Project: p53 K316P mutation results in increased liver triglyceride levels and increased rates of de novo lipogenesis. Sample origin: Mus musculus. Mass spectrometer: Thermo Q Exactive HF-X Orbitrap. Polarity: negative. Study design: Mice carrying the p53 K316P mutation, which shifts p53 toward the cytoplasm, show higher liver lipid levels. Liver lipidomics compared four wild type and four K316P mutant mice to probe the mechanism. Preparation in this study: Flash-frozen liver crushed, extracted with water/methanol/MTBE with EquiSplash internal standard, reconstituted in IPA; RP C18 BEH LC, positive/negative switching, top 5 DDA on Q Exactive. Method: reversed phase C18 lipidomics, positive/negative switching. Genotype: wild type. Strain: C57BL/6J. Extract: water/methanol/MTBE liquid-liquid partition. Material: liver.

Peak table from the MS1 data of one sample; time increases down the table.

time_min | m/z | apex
16.12 | 280.9843 | 7.8e4
16.14 | 964.1367 | 3.2e5
16.14 | 745.7819 | 3.0e5
16.14 | 835.5340 | 2.6e5
16.14 | 828.5755 | 1.6e5
16.14 | 1819.1966 | 1.6e5
16.14 | 862.5286 | 1.1e5
16.14 | 306.9997 | 1.1e5
16.14 | 361.0100 | 1.1e5
16.14 | 348.9908 | 9.5e4
16.16 | 863.5282 | 4.7e5
16.16 | 1216.8302 | 1.6e5
16.16 | 403.0012 | 9.1e4
16.19 | 1471.9599 | 9.7e4
16.21 | 495.0074 | 1.2e5
16.21 | 323.0134 | 9.5e4
16.24 | 218.7374 | 2.8e5
16.24 | 774.8166 | 1.8e5
16.24 | 699.4986 | 1.4e5
16.24 | 457.0103 | 1.3e5
16.24 | 216.9893 | 1.0e5
16.26 | 897.6046 | 4.1e5
16.26 | 1824.2421 | 2.0e5
16.26 | 314.9875 | 1.6e5
16.26 | 1799.2314 | 1.6e5
16.26 | 401.0039 | 1.3e5
16.26 | 533.0434 | 1.2e5
16.26 | 437.0031 | 9.1e4
16.26 | 268.9854 | 9.0e4
16.28 | 671.4670 | 2.7e5
16.28 | 830.8804 | 1.9e5
16.28 | 310.1779 | 1.4e5
16.28 | 465.3051 | 1.3e5
16.28 | 863.5933 | 1.2e5
16.28 | 374.9884 | 1.0e5
16.31 | 731.7662 | 3.3e5
16.31 | 801.8446 | 2.7e5
16.31 | 425.2584 | 2.0e5
16.31 | 1811.2015 | 1.9e5
16.31 | 857.9095 | 1.4e5
16.31 | 844.8959 | 1.3e5
16.31 | 452.9986 | 1.3e5
16.31 | 433.0102 | 1.2e5
16.31 | 683.0423 | 1.2e5
16.31 | 508.9850 | 1.0e5
16.33 | 1825.2440 | 2.2e5
16.33 | 827.5658 | 2.1e5
16.33 | 831.6613 | 2.1e5
16.33 | 537.0176 | 1.4e5
16.33 | 458.9888 | 1.4e5
16.33 | 370.9942 | 1.4e5
16.33 | 283.0005 | 1.2e5
16.33 | 406.9951 | 1.0e5
16.33 | 313.0479 | 9.2e4
16.35 | 927.9877 | 2.3e5
16.35 | 485.2796 | 2.2e5
16.35 | 218.7330 | 1.8e5
16.35 | 469.2843 | 1.4e5
16.35 | 1454.0079 | 1.3e5
16.35 | 1421.9486 | 1.2e5
16.35 | 360.9909 | 9.5e4
16.35 | 353.0038 | 8.5e4
16.38 | 810.5314 | 6.0e5
16.38 | 863.5227 | 4.7e5
16.38 | 812.5398 | 1.2e5
16.40 | 790.5413 | 3.6e5
16.40 | 381.2322 | 3.1e5
16.40 | 302.2205 | 2.4e5
16.40 | 1427.9935 | 1.7e5
16.40 | 587.0146 | 1.3e5
16.40 | 469.0101 | 1.3e5
16.40 | 297.2438 | 1.2e5
16.43 | 339.2002 | 9.5e5
16.43 | 353.2008 | 6.5e5
16.43 | 333.1358 | 1.7e5
16.43 | 956.0185 | 1.5e5
16.43 | 1324.1133 | 1.5e5
16.43 | 469.0288 | 1.1e5
16.43 | 429.0161 | 9.6e4
16.45 | 387.1212 | 1.7e5
16.45 | 672.4706 | 1.1e5
16.48 | 746.7856 | 2.0e5
16.48 | 368.9966 | 8.1e4
16.50 | 293.1797 | 1.4e6
16.50 | 1280.1231 | 2.9e5
16.50 | 302.2069 | 2.0e5
16.50 | 318.9821 | 1.3e5
16.50 | 377.0863 | 1.2e5
16.50 | 852.5739 | 1.2e5
16.50 | 680.6202 | 1.2e5
16.52 | 1290.1528 | 8.5e5
16.52 | 845.0727 | 1.9e5
16.52 | 236.9955 | 1.3e5
16.52 | 347.0129 | 1.2e5
16.55 | 864.5297 | 1.7e5
16.55 | 451.0013 | 1.1e5
16.55 | 302.9874 | 9.8e4
16.55 | 346.9936 | 8.6e4
16.57 | 927.9880 | 1.7e5
16.57 | 235.9260 | 1.4e5
16.57 | 336.9906 | 1.2e5
16.59 | 760.8015 | 2.2e5
16.59 | 680.9847 | 1.3e5
16.59 | 379.0006 | 1.2e5
16.59 | 376.9860 | 1.1e5
16.59 | 290.9871 | 1.0e5
16.62 | 862.5856 | 3.6e5
16.62 | 326.1880 | 3.4e5
16.62 | 587.0142 | 1.6e5
16.62 | 744.5530 | 1.5e5
16.62 | 394.9941 | 9.6e4
16.62 | 482.9887 | 9.2e4
16.62 | 858.9131 | 9.2e4
16.64 | 1819.1973 | 1.8e5
16.64 | 1768.1795 | 1.7e5
16.64 | 708.6522 | 1.6e5
16.64 | 1392.1737 | 1.6e5
16.64 | 279.1636 | 1.3e5
16.64 | 481.0104 | 1.2e5
16.67 | 1798.2208 | 6.4e5
16.67 | 759.7977 | 2.8e5
16.67 | 529.3061 | 1.6e5
16.67 | 551.0339 | 1.3e5
16.67 | 248.9957 | 1.0e5
16.69 | 321.2108 | 3.9e5
16.69 | 694.6366 | 1.5e5
16.69 | 268.9854 | 1.0e5
16.71 | 218.7402 | 3.7e5
16.71 | 312.9191 | 2.1e5
16.71 | 523.0012 | 1.4e5
16.71 | 298.9935 | 1.4e5
16.71 | 356.9978 | 1.3e5
16.71 | 431.0131 | 1.0e5
16.74 | 1799.2312 | 2.0e5
16.74 | 998.0637 | 1.8e5
16.74 | 828.5752 | 1.8e5
16.74 | 395.0125 | 1.2e5
16.74 | 513.3111 | 1.2e5
16.74 | 447.0074 | 1.0e5
16.74 | 340.9842 | 9.2e4
16.76 | 542.0894 | 3.8e5
16.76 | 374.9878 | 1.3e5
16.76 | 714.5098 | 1.2e5
16.76 | 306.9998 | 1.1e5
16.76 | 399.0065 | 1.1e5
16.79 | 312.1725 | 2.4e5
16.79 | 316.9840 | 1.5e5
16.79 | 1696.2182 | 1.5e5
16.79 | 322.9934 | 1.4e5
16.79 | 464.9984 | 1.1e5
16.79 | 353.0040 | 1.0e5
16.79 | 361.0096 | 8.0e4
16.81 | 970.0324 | 2.1e5
16.81 | 405.0164 | 1.3e5
16.81 | 363.0063 | 1.1e5
16.84 | 266.1517 | 5.2e5
16.84 | 773.8138 | 2.9e5
16.84 | 843.8927 | 2.0e5
16.84 | 802.8480 | 1.9e5
16.84 | 1216.8319 | 1.6e5
16.84 | 341.0037 | 1.6e5
16.84 | 680.0360 | 1.2e5
16.84 | 296.9972 | 1.0e5
16.86 | 871.9244 | 1.7e5
16.86 | 391.0010 | 1.6e5
16.86 | 1394.1819 | 1.6e5
16.86 | 283.0008 | 1.0e5
16.86 | 329.0033 | 9.3e4
16.86 | 458.9887 | 9.0e4
16.86 | 326.9879 | 8.7e4
16.88 | 1796.2134 | 9.0e5
16.88 | 788.8323 | 1.7e5
16.88 | 413.0040 | 1.6e5
16.88 | 971.0379 | 1.5e5
16.88 | 984.0495 | 1.5e5
16.88 | 401.0039 | 1.1e5
16.91 | 408.9918 | 9.8e4
16.93 | 956.0187 | 1.5e5
16.93 | 452.0371 | 1.3e5
16.93 | 392.9975 | 1.2e5
16.95 | 1349.1875 | 3.1e5
16.95 | 581.5274 | 1.8e5
16.95 | 451.0008 | 1.1e5
16.98 | 1358.2167 | 8.4e5
16.98 | 1348.1838 | 2.2e5
16.98 | 304.9837 | 1.5e5
16.98 | 569.0241 | 1.4e5
16.98 | 248.9605 | 1.3e5
17.00 | 204.9891 | 1.4e5
17.00 | 354.9813 | 8.6e4
17.03 | 441.2533 | 2.9e5
17.03 | 455.0137 | 1.5e5
17.03 | 430.9950 | 1.4e5
17.03 | 279.1638 | 1.3e5
17.03 | 861.6183 | 1.2e5
17.03 | 496.1000 | 1.1e5
17.03 | 999.0698 | 1.1e5
17.03 | 360.9908 | 1.0e5
17.03 | 418.9948 | 9.7e4
17.03 | 419.0120 | 8.7e4
